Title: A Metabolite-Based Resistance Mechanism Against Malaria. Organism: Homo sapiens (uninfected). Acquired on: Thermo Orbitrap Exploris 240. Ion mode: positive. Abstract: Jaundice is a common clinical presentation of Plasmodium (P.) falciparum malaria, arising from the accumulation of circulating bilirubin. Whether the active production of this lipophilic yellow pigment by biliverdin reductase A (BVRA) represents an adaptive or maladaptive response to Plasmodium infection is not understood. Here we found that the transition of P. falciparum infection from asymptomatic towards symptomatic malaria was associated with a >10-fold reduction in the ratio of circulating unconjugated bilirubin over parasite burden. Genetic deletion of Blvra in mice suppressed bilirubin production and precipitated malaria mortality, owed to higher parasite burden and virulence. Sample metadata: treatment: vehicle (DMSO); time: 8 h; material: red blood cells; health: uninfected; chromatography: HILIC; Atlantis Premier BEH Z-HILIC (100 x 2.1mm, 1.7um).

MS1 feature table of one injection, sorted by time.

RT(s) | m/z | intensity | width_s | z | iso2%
318 | 160.0966 | 5.8e4 | 17 | - | -
319 | 202.1437 | 2.6e5 | 17 | - | -
320 | 209.0915 | 5.8e4 | 17 | - | -
321 | 192.1228 | 5.1e5 | 80 | 1 | -
322 | 263.1679 | 5.1e5 | 19 | - | -
322 | 76.0392 | 3.1e5 | 30 | - | -
322 | 142.0861 | 1.1e5 | 17 | - | -
322 | 139.1225 | 8.4e4 | 8 | - | -
322 | 262.0854 | 7.0e4 | 15 | - | -
323 | 166.0860 | 1.7e5 | 17 | - | -
323 | 159.1490 | 1.2e5 | 13 | - | -
323 | 133.0987 | 7.4e4 | 5 | - | -
324 | 79.0211 | 4.2e5 | 6 | - | -
324 | 336.1696 | 8.4e4 | 20 | - | -
324 | 368.2193 | 6.3e4 | 50 | - | -
326 | 194.1173 | 1.7e5 | 13 | - | -
326 | 87.0996 | 1.6e5 | 6 | - | -
326 | 144.0977 | 3.1e5 | 5 | - | -
326 | 144.0965 | 1.3e5 | 5 | - | -
327 | 260.1060 | 1.5e5 | 10 | 1 | -
327 | 330.0880 | 1.1e5 | 15 | - | -
327 | 347.2172 | 9.7e4 | 19 | 1 | -
329 | 176.1278 | 5.5e5 | 5 | - | -
329 | 144.0973 | 3.9e5 | 6 | - | -
329 | 144.1243 | 6.3e4 | 7 | - | -
330 | 132.0985 | 2.0e5 | 6 | - | -
331 | 188.1391 | 5.6e5 | 5 | - | -
332 | 79.0211 | 4.0e5 | 18 | - | -
332 | 145.0987 | 3.1e5 | 9 | - | -
332 | 60.0443 | 3.0e5 | 12 | - | -
332 | 260.1237 | 1.6e5 | 17 | - | -
333 | 133.0988 | 1.4e5 | 12 | - | -
334 | 217.1544 | 5.7e4 | 21 | - | -
335 | 461.3579 | 1.6e5 | 23 | - | -
336 | 116.0817 | 8.0e4 | 12 | - | -
336 | 86.0943 | 7.5e4 | 7 | - | -
336 | 173.1282 | 6.7e4 | 20 | - | -
336 | 192.0395 | 5.9e4 | 13 | - | -
336 | 144.1193 | 5.7e4 | 17 | - | -
337 | 222.0951 | 3.0e5 | 13 | - | -
337 | 219.1701 | 7.1e4 | 7 | - | -
337 | 80.0493 | 6.8e4 | 22 | - | -
337 | 204.0865 | 6.3e4 | 7 | - | -
337 | 175.0864 | 5.3e4 | 17 | - | -
338 | 747.2701 | 3.8e5 | 20 | 1 | -
338 | 134.1060 | 2.2e5 | 15 | 1 | -
338 | 144.1106 | 1.5e5 | 8 | - | -
338 | 132.1074 | 7.9e4 | 7 | - | -
338 | 259.1761 | 7.4e4 | 13 | - | -
338 | 794.5468 | 5.4e4 | 20 | 1 | -
339 | 130.0861 | 3.6e5 | 14 | 1 | 13
339 | 69.0698 | 2.4e5 | 15 | - | -
339 | 319.1158 | 1.2e5 | 12 | - | -
339 | 122.0710 | 1.1e5 | 19 | - | -
339 | 138.1218 | 5.9e4 | 12 | - | -
340 | 145.0987 | 4.2e5 | 8 | - | -
340 | 146.1083 | 2.7e5 | 21 | 1 | -
340 | 138.1156 | 2.5e5 | 14 | - | -
340 | 133.0988 | 1.8e5 | 7 | - | -
340 | 317.0895 | 6.7e4 | 12 | - | -
340 | 235.0247 | 6.0e4 | 12 | - | -
340 | 267.1073 | 1.6e5 | 24 | - | -
340 | 144.1095 | 1.5e5 | 12 | - | -
340 | 274.1217 | 1.4e5 | 23 | - | -
340 | 309.1781 | 1.2e5 | 12 | - | -
340 | 234.0268 | 9.2e4 | 15 | - | -
341 | 195.1224 | 2.6e5 | 5 | - | -
341 | 194.1173 | 1.7e5 | 12 | - | -
341 | 325.1519 | 9.9e4 | 12 | - | -
341 | 260.0528 | 7.1e4 | 12 | - | -
341 | 314.0567 | 6.1e4 | 12 | - | -
342 | 279.1336 | 4.8e5 | 14 | 1 | -
342 | 130.0861 | 4.2e5 | 6 | - | -
342 | 84.0802 | 1.1e5 | 13 | - | -
342 | 275.0533 | 7.3e4 | 21 | - | -
343 | 408.2059 | 3.3e5 | 9 | 1 | -
343 | 122.0710 | 1.3e5 | 6 | - | -
343 | 196.1330 | 7.3e4 | 26 | - | -
343 | 309.1183 | 6.9e4 | 9 | - | -
343 | 244.0789 | 6.8e4 | 15 | - | -
344 | 166.0836 | 4.3e5 | 19 | 1 | -
344 | 759.2700 | 1.5e5 | 20 | 1 | -
344 | 266.1085 | 5.7e4 | 14 | - | -
345 | 84.0802 | 8.3e4 | 5 | - | -
345 | 176.1226 | 7.7e4 | 6 | - | -
345 | 275.1961 | 6.0e4 | 14 | - | -
346 | 186.1122 | 5.3e5 | 7 | - | -
346 | 203.1499 | 6.1e4 | 10 | - | -
347 | 329.2067 | 3.0e5 | 9 | 1 | -
347 | 319.2222 | 1.1e5 | 15 | - | -
348 | 185.9832 | 3.3e5 | 90 | - | -
348 | 194.1172 | 2.7e5 | 7 | - | -
348 | 176.1319 | 1.1e5 | 9 | - | -
348 | 176.1236 | 7.5e4 | 5 | - | -
348 | 374.3007 | 5.3e4 | 7 | - | -
349 | 195.1225 | 3.7e5 | 79 | - | -
350 | 178.0860 | 8.7e4 | 9 | - | -
351 | 156.0419 | 3.5e5 | 4 | - | -
352 | 277.1043 | 1.5e5 | 28 | - | -
352 | 76.0755 | 8.1e4 | 19 | - | -
353 | 118.0834 | 5.5e5 | 3 | - | -
353 | 104.1068 | 1.3e5 | 65 | - | -
353 | 118.0809 | 1.1e5 | 18 | - | -
353 | 261.1806 | 3.9e5 | 12 | 1 | -
353 | 159.0915 | 6.4e4 | 10 | - | -
356 | 118.0821 | 3.9e5 | 4 | 1 | -
356 | 164.1279 | 1.4e5 | 15 | - | -
357 | 226.1435 | 1.3e5 | 12 | - | -
357 | 190.0894 | 6.2e4 | 11 | - | -
359 | 187.1156 | 1.4e5 | 15 | - | -
360 | 508.0022 | 9.6e4 | 35 | - | -
361 | 162.1235 | 5.4e5 | 13 | - | -
361 | 140.0680 | 2.8e5 | 20 | - | -
362 | 118.1031 | 1.5e5 | 8 | - | -
362 | 118.0778 | 1.4e5 | 9 | - | -
362 | 118.0945 | 1.2e5 | 15 | - | -
364 | 150.0580 | 3.3e5 | 4 | - | -
364 | 346.2332 | 2.2e5 | 14 | 1 | -
364 | 733.2541 | 6.3e4 | 18 | - | -
366 | 119.0829 | 4.5e5 | 18 | 1 | -
366 | 184.9853 | 3.0e5 | 65 | - | -
366 | 273.1208 | 2.1e5 | 10 | - | -
366 | 118.1030 | 1.9e5 | 4 | - | -
366 | 177.1424 | 1.8e5 | 20 | - | -
366 | 163.1268 | 9.2e4 | 9 | - | -
366 | 229.1469 | 6.3e4 | 7 | - | -
366 | 257.1469 | 2.8e5 | 10 | - | -
366 | 228.2682 | 7.8e4 | 52 | - | -
367 | 358.2332 | 2.2e5 | 10 | 1 | -
368 | 184.0900 | 2.5e5 | 13 | 1 | -
369 | 118.0691 | 1.1e5 | 13 | - | -
369 | 166.0860 | 6.5e4 | 6 | - | -
369 | 296.0833 | 6.4e4 | 13 | - | -
370 | 177.1312 | 4.7e5 | 6 | 1 | -
370 | 305.2066 | 1.9e5 | 8 | 1 | -
370 | 190.1070 | 8.1e4 | 9 | - | -
370 | 118.1061 | 7.0e4 | 11 | - | -
370 | 229.1614 | 5.8e4 | 6 | - | -
371 | 171.1489 | 2.5e5 | 17 | - | -
371 | 189.1251 | 1.2e5 | 6 | - | -
372 | 138.0547 | 4.4e5 | 4 | - | -
372 | 194.1173 | 4.0e5 | 24 | - | -
372 | 130.1588 | 3.4e5 | 37 | - | -
372 | 243.1583 | 6.4e4 | 79 | - | -
372 | 218.1384 | 5.3e4 | 11 | - | -
373 | 177.1343 | 3.5e5 | 8 | 1 | -
373 | 190.1434 | 3.0e5 | 6 | - | -
373 | 151.0614 | 1.8e5 | 7 | - | -
373 | 241.1462 | 7.8e4 | 17 | - | -
373 | 160.0966 | 6.6e4 | 8 | - | -
374 | 383.1379 | 5.3e5 | 8 | 1 | -
374 | 176.1389 | 3.9e5 | 7 | - | -
374 | 192.1228 | 3.9e5 | 47 | - | -
374 | 193.0201 | 3.1e5 | 9 | - | -
374 | 79.0210 | 2.4e5 | 6 | - | -
374 | 60.0555 | 9.6e4 | 5 | - | -
374 | 226.0837 | 7.4e4 | 9 | - | -
375 | 146.1173 | 1.6e5 | 3 | - | -
375 | 162.0759 | 1.0e5 | 12 | - | -
375 | 254.1748 | 7.0e4 | 9 | - | -
375 | 224.1277 | 5.6e4 | 13 | - | -
376 | 133.0316 | 3.5e5 | 6 | - | -
376 | 83.0602 | 2.1e5 | 20 | - | -
376 | 188.1234 | 2.1e5 | 4 | - | -
376 | 72.0807 | 1.7e5 | 18 | - | -
376 | 158.0677 | 1.0e5 | 9 | - | -
376 | 166.0860 | 8.8e4 | 6 | - | -
377 | 190.1434 | 3.8e5 | 6 | 1 | -
377 | 170.1173 | 3.8e5 | 11 | 1 | -
377 | 146.1650 | 3.1e5 | 15 | 1 | -
377 | 278.1165 | 2.1e5 | 9 | 1 | -
377 | 208.0999 | 1.4e5 | 9 | - | -
377 | 155.0686 | 1.1e5 | 10 | - | -
377 | 241.1478 | 9.1e4 | 9 | - | -
378 | 104.0527 | 1.7e5 | 10 | - | -
378 | 176.1224 | 1.4e5 | 6 | - | -
378 | 203.2227 | 1.3e5 | 15 | - | -
378 | 138.0484 | 1.3e5 | 9 | - | -
378 | 258.1268 | 1.2e5 | 10 | - | -
378 | 177.1249 | 7.5e4 | 11 | - | -
378 | 218.0939 | 7.3e4 | 8 | - | -
378 | 707.4897 | 6.5e4 | 11 | - | -
379 | 109.0631 | 9.2e4 | 10 | - | -
379 | 166.0860 | 6.5e4 | 49 | - | -
379 | 212.1061 | 5.8e4 | 11 | - | -
379 | 251.9833 | 5.5e4 | 11 | - | -
379 | 174.1122 | 1.5e5 | 7 | - | -
379 | 150.1122 | 1.0e5 | 13 | - | -
379 | 212.1279 | 5.4e4 | 11 | - | -
380 | 202.1435 | 1.6e5 | 15 | - | -
380 | 100.1119 | 1.5e5 | 46 | - | -
380 | 388.3165 | 6.5e4 | 44 | - | -
381 | 176.1239 | 1.1e5 | 4 | - | -
381 | 147.1144 | 1.0e5 | 4 | - | -
381 | 145.1334 | 7.4e4 | 16 | - | -
382 | 146.1136 | 2.8e5 | 4 | 1 | -
382 | 83.0602 | 2.2e5 | 10 | - | -
382 | 174.1122 | 2.1e5 | 6 | - | -
383 | 130.1588 | 3.9e5 | 12 | - | -
383 | 186.9807 | 1.5e5 | 45 | - | -
